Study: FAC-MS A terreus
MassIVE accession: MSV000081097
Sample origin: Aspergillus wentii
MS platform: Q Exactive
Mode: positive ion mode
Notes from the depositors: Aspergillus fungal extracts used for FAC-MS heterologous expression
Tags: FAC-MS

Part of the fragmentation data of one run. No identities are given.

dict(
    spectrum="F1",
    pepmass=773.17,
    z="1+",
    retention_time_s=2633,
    peak_list=[(184.0729,9),(191.0584,2),(283.0591,40),(284.0627,9),(285.0654,2),(285.1842,3),(295.0269,12),(301.0693,6),(313.0371,48),(314.0408,5),(331.0473,37),(332.0502,4),(336.0525,2),(349.0580,2),(357.0263,11),(358.0300,2),(375.0372,13),(429.1213,100),(430.1245,13),(455.1010,4),(457.3984,3),(473.1109,31),(474.1151,5)]
)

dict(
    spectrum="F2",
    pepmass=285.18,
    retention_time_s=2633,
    peak_list=[(171.0800,8),(173.0595,3),(183.0802,4),(185.0958,3),(187.1113,5),(197.0957,32),(198.0989,4),(199.1113,16),(201.1270,4),(211.1113,12),(213.1269,10),(215.1062,33),(215.1425,4),(216.1096,5),(225.1269,31),(226.1300,5),(227.1426,3),(229.1218,10),(238.1348,4),(239.1427,6),(241.1582,7),(243.1375,7),(254.1659,10),(255.1727,3),(257.1894,3),(267.1737,57),(268.1770,11),(285.1842,100)]
)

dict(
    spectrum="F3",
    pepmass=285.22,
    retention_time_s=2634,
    peak_list=[(157.0645,5),(171.0800,13),(173.0593,5),(183.0800,8),(185.0957,6),(187.1112,8),(197.0956,59),(198.0989,6),(199.1112,27),(201.1268,6),(211.1111,19),(213.1269,17),(215.1061,62),(215.1424,7),(216.1094,9),(225.1268,55),(226.1297,7),(227.1425,5),(229.1217,19),(238.1345,6),(239.1424,13),(241.1580,13),(243.1374,14),(254.1658,21),(255.1732,6),(257.1893,6),(267.1735,100),(268.1769,22)]
)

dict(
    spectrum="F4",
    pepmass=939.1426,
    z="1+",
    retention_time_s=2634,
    peak_list=[(259.2050,4),(283.0594,59),(284.0629,11),(295.0269,24),(301.0698,6),(313.0373,100),(314.0411,7),(319.2255,5),(320.2286,3),(331.0474,89),(332.0508,7),(336.0526,4),(339.0182,4),(349.0596,5),(354.0636,3),(357.0269,23),(375.0373,30),(376.0410,4),(380.0431,3),(393.0486,3),(457.3998,4),(551.0996,10),(577.0795,9),(595.0894,15),(596.0923,3),(607.0562,3),(621.0677,8),(639.0778,5)]
)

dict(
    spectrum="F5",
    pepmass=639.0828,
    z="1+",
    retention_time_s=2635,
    peak_list=[(243.1741,5),(259.2051,42),(260.2084,17),(261.2122,7),(283.0595,100),(284.0630,16),(285.1839,8),(295.0272,5),(301.0699,10),(303.1949,7),(313.0373,20),(319.2257,29),(320.2293,13),(321.1610,3),(321.2323,5),(331.0477,15),(357.0255,5),(375.0370,5)]
)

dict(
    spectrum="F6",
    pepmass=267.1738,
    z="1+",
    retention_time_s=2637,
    peak_list=[(56.9655,3),(81.0704,2),(83.0860,3),(93.0702,2),(95.0859,4),(97.9916,2),(98.9845,7),(121.0648,4),(185.0957,3),(186.0800,7),(187.1117,3),(191.0588,4),(195.0853,7),(197.0958,100),(197.1313,3),(198.0990,11),(199.1114,3),(211.1114,18),(225.0944,3),(225.1260,15),(225.1632,2),(226.1298,3),(233.1168,3),(238.1346,4),(239.1429,3),(246.1371,4),(255.1426,4),(267.1738,83)]
)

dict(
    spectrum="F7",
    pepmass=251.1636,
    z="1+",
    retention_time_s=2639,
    peak_list=[(56.9655,2),(59.0499,2),(69.0705,3),(93.0702,2),(95.0859,2),(131.0854,3),(145.1010,3),(149.0231,8),(161.0067,4),(170.0120,11),(177.0907,3),(179.0174,42),(187.1479,4),(188.0226,100),(197.0279,11),(209.1323,3),(223.1114,3),(233.1532,2)]
)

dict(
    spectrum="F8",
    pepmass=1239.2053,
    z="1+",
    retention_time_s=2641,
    peak_list=[(184.0728,3),(283.0591,32),(284.0626,6),(291.7833,3),(295.0268,24),(301.0696,7),(313.0373,100),(314.0421,7),(331.0473,92),(332.0515,8),(336.0517,3),(349.0583,8),(357.0262,25),(375.0370,37),(376.0389,2),(457.3988,11),(551.1003,32),(552.1036,6),(569.1094,3),(577.0789,25),(578.0833,5),(595.0894,41),(596.0927,9),(613.1032,9),(621.0685,36),(622.0730,8),(639.0795,48),(640.0835,9)]
)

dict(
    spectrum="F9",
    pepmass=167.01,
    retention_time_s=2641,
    peak_list=[(73.0654,3),(84.0118,3),(84.9601,100),(93.0702,2),(93.9844,3),(96.0335,2),(100.0246,2),(102.0222,5),(102.9705,29),(105.0387,5),(107.0857,4),(109.0649,2),(110.0576,5),(111.0207,6),(120.9808,6),(121.1012,4),(124.0729,2),(124.0869,5),(125.9862,14),(143.9965,4),(146.0860,14),(149.0231,4),(149.0959,3)]
)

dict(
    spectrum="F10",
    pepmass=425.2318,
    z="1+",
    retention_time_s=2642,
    peak_list=[(79.0547,74),(81.0704,71),(91.0546,64),(93.0702,57),(95.0859,89),(105.0701,100),(107.0857,51),(145.1010,45),(157.1010,48),(171.1164,42),(173.0959,51),(183.1164,42),(195.1167,49),(197.1321,46),(209.1324,68),(221.1321,43),(223.1482,49),(227.1426,57),(237.1630,40),(241.1582,51),(242.1662,60),(243.1744,60),(283.0594,71),(313.0373,75),(331.0477,54),(357.0272,66),(366.2985,54),(375.0380,47)]
)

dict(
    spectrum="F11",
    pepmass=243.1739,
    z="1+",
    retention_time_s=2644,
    peak_list=[(159.0801,2),(173.0958,100),(174.0991,11),(187.1114,9),(188.0227,6),(203.0757,2),(243.1739,79)]
)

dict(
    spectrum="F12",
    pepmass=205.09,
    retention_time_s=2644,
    peak_list=[(56.9655,4),(57.0706,7),(81.0703,2),(87.0445,5),(95.0858,2),(100.9913,4),(109.1013,2),(119.0015,6),(121.1012,2),(145.0169,13),(149.0231,100),(149.1322,3),(150.0263,6),(159.1164,2),(163.0274,14),(163.0750,2),(177.0786,4),(187.1114,2),(187.1475,3)]
)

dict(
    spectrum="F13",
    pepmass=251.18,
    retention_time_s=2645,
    peak_list=[(59.0499,2),(69.0705,6),(81.0704,3),(93.0702,4),(95.0858,3),(107.0857,2),(131.0853,6),(145.1009,5),(149.0230,10),(149.0958,3),(161.0067,4),(163.0750,2),(170.0120,10),(171.1164,2),(177.0908,4),(179.0173,40),(181.0855,2),(187.1478,8),(188.0225,100),(195.1163,2),(197.0279,11),(209.1322,3),(215.1425,3),(223.1113,6),(233.1531,4),(251.1787,14)]
)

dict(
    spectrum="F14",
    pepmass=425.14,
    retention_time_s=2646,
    peak_list=[(79.0548,59),(81.0704,100),(91.0546,81),(93.0701,47),(95.0859,59),(105.0701,93),(107.0858,53),(145.1011,38),(157.1011,55),(159.1166,38),(171.1165,62),(183.1167,43),(187.1115,44),(195.1165,46),(199.1112,49),(209.1323,53),(211.1477,39),(223.1479,43),(225.1270,41),(227.1428,78),(237.1635,46),(241.1581,58),(242.1661,95),(243.1740,56),(283.0591,44),(313.0379,53),(366.2996,53),(425.1363,39)]
)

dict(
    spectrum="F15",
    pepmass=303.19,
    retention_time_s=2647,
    peak_list=[(95.0858,4),(161.0594,7),(173.0594,4),(173.0957,22),(175.0748,4),(187.0750,8),(191.0585,7),(203.1061,9),(215.1061,50),(216.1094,7),(217.1218,13),(229.1217,66),(230.1250,9),(243.1375,37),(243.1737,69),(244.1408,6),(244.1771,11),(247.1322,29),(248.1356,5),(261.1477,4),(267.1736,6),(283.0594,17),(284.0628,65),(285.0650,100),(285.1841,95),(286.0674,10),(286.1875,20),(303.1945,31)]
)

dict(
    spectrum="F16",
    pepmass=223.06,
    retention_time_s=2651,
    peak_list=[(121.1011,4),(141.9583,3),(149.0230,100),(149.1322,2),(150.0263,6),(159.1164,2),(177.0542,13),(180.0338,3),(183.0378,2),(188.0226,5),(192.0429,5),(194.0933,5),(223.0596,35)]
)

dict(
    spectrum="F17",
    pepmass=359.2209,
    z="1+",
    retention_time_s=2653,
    peak_list=[(81.0704,62),(93.0703,31),(95.0859,62),(105.0701,43),(109.1013,42),(123.0804,33),(157.1010,33),(163.0750,30),(171.1165,53),(183.1166,31),(187.1115,29),(189.1270,55),(197.1323,32),(211.1478,44),(213.1633,30),(223.1476,40),(225.1268,34),(225.1634,41),(239.1428,30),(241.1582,52),(253.1946,58),(255.1742,30),(263.1788,41),(273.1842,33),(281.1893,80),(295.2055,33),(299.2002,44),(359.2185,100)]
)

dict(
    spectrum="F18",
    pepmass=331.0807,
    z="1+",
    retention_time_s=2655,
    peak_list=[(81.0704,4),(91.0546,10),(95.0858,5),(98.9844,6),(121.1012,2),(149.0231,4),(173.1323,2),(201.1271,3),(227.0698,5),(227.1426,10),(239.1427,5),(244.0725,3),(251.1790,6),(255.0647,7),(255.1374,11),(256.0723,3),(256.1452,8),(267.1739,3),(271.0596,4),(272.0673,100),(273.0706,15),(281.1530,3),(287.0907,72),(288.0942,12),(289.1064,2),(299.0544,56),(300.0576,9),(313.1797,2)]
)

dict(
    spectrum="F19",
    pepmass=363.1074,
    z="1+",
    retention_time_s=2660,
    peak_list=[(227.0697,2),(255.0647,4),(272.0672,63),(273.0706,9),(287.0907,100),(288.0940,16),(299.0542,49),(300.0576,7),(331.0802,3)]
)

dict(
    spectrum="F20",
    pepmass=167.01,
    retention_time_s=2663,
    peak_list=[(73.0654,3),(84.0118,3),(84.9601,100),(93.0702,2),(93.9844,3),(96.0421,3),(97.0500,3),(100.0247,2),(102.0222,5),(102.9705,25),(102.9896,3),(105.0387,3),(107.0857,4),(110.0576,5),(111.0207,5),(120.9808,5),(121.1012,3),(124.0730,2),(124.0869,4),(125.9862,13),(143.9966,3),(146.0860,13),(149.0231,3),(149.0958,3)]
)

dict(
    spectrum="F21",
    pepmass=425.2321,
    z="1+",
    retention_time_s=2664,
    peak_list=[(79.0548,82),(81.0704,76),(91.0546,77),(93.0702,62),(95.0858,71),(105.0701,100),(107.0493,46),(107.0857,60),(109.1014,46),(133.0646,56),(157.1011,50),(171.1167,53),(173.0958,45),(183.1165,42),(195.1167,59),(197.1324,45),(199.1115,55),(207.1165,43),(209.1321,57),(211.1476,49),(213.1269,43),(223.1477,54),(227.1428,70),(229.1582,44),(237.1634,46),(241.1583,52),(242.1661,98),(366.2990,57)]
)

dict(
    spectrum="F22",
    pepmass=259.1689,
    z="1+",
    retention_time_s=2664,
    peak_list=[(103.0068,3),(105.0700,4),(129.0222,4),(147.0325,21),(154.9413,8),(165.0431,3),(172.9520,6),(173.0482,43),(173.0958,3),(175.0812,3),(177.9572,3),(189.0907,49),(190.0940,4),(191.0587,100),(199.1115,3),(203.0825,7),(203.1064,2),(208.1110,8),(209.0692,6),(214.0746,3),(217.1161,13),(219.0535,93),(237.0641,5),(238.1214,4),(241.1582,9),(241.1946,5),(243.1739,7),(259.1688,19)]
)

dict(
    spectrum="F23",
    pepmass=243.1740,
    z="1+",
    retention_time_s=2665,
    peak_list=[(173.0958,100),(174.0991,11),(187.1114,9),(203.0761,2),(243.1738,83)]
)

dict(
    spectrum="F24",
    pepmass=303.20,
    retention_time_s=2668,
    peak_list=[(95.0858,3),(109.1013,4),(121.1011,2),(167.1063,3),(173.0958,36),(174.0991,4),(175.0750,3),(187.1114,4),(189.1270,4),(215.1062,18),(215.1424,3),(216.1096,3),(229.1219,10),(233.1166,2),(241.1581,3),(242.1659,2),(243.1382,6),(243.1738,100),(244.1772,18),(247.1324,3),(251.1788,3),(267.1736,5),(284.0629,4),(284.2082,2),(285.0652,6),(285.1842,24),(285.2205,2),(286.1876,4)]
)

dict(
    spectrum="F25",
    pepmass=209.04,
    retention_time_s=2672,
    peak_list=[(59.0498,2),(81.0703,2),(84.9601,100),(95.0858,2),(102.9705,26),(107.0857,2),(120.9808,6),(125.9861,45),(126.9894,4),(143.9965,11),(145.0090,3),(149.0229,2),(181.0491,3),(195.0285,7),(209.0440,90)]
)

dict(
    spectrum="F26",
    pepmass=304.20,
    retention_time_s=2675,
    peak_list=[(69.0705,2),(111.1169,3),(154.0747,21),(173.0958,44),(174.0991,13),(187.1114,4),(191.0586,2),(199.1114,3),(203.0824,2),(208.1111,4),(215.1063,7),(215.1426,4),(216.1095,2),(217.1157,6),(229.1219,3),(238.1214,3),(241.1583,2),(243.1738,100),(244.1772,45),(245.1798,4),(251.1788,2),(267.1737,2),(269.1895,4),(285.1842,8),(286.1877,4),(304.1984,2)]
)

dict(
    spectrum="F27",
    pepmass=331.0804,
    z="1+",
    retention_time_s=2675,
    peak_list=[(91.0546,3),(151.0388,3),(227.0697,4),(243.1736,3),(244.0727,3),(255.0646,7),(256.0724,2),(271.0595,4),(272.0672,100),(273.0706,14),(287.0907,71),(288.0941,11),(299.0543,43),(300.0576,7)]
)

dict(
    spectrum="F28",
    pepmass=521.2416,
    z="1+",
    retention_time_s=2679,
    peak_list=[(95.0859,2),(104.1073,4),(109.1012,2),(147.0327,4),(149.0445,2),(173.0482,29),(184.0731,10),(191.0587,66),(192.0619,3),(203.0761,10),(209.0692,5),(219.0535,100),(220.0570,4),(233.0691,88),(234.0727,4),(237.0639,6),(243.1738,6),(251.0800,3),(285.1841,3),(397.1083,2)]
)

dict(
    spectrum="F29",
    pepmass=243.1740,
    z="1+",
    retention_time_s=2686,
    peak_list=[(159.0799,2),(173.0956,100),(174.0989,12),(187.1112,9),(201.1269,2),(243.1736,84)]
)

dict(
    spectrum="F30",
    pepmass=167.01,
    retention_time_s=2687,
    peak_list=[(73.0653,3),(84.0117,4),(84.9601,100),(93.9843,4),(96.0421,2),(97.0499,2),(102.0221,5),(102.9704,24),(102.9895,3),(105.0386,4),(107.0856,3),(110.0576,4),(111.0206,5),(120.9808,5),(121.1011,3),(124.0729,2),(124.0869,3),(125.9861,14),(143.9964,4),(146.0859,14),(149.0230,3),(149.0957,2)]
)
